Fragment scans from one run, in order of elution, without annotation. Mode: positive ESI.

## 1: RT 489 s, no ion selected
150.1000 <100> 156.1000 <86> 194.0000 <9> 208.0000 <5>

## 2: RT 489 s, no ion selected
150.1000 <100> 156.1000 <82> 194.0000 <6> 208.0000 <5>

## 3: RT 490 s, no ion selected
150.1000 <100> 156.1000 <74> 194.0000 <17> 208.0000 <5>

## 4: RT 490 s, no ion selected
150.1000 <100> 156.1000 <67> 194.0000 <15>

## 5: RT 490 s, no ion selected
150.1000 <90> 156.1000 <100> 194.0000 <18>

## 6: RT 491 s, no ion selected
150.1000 <100> 156.1000 <88> 194.0000 <23>

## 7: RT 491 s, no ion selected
150.1000 <100> 156.1000 <83> 194.0000 <11> 208.0000 <2>

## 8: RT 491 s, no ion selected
150.1000 <100> 156.1000 <84> 194.0000 <15> 208.0000 <3>

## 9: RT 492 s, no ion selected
150.1000 <100> 156.1000 <86> 194.0000 <15> 208.0000 <5>

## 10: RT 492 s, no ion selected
150.1000 <100> 156.1000 <68> 194.0000 <11> 208.0000 <4>

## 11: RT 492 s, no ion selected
150.1000 <100> 156.1000 <60> 194.0000 <14> 208.0000 <8>

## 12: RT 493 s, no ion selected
150.1000 <100> 156.1000 <83> 194.0000 <17> 208.0000 <9>

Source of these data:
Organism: Mus musculus
Acquired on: Waters Xevo-TQ-S
Sample: method: ion-pair reversed phase LC-MS/MS, Xevo TQ-S; dose: 3.0 microgram per kilogram; treatment: TCDD; time: 28 days; material: Liver
Dataset: Prj171 Mm TCDD RDDR-28D Male
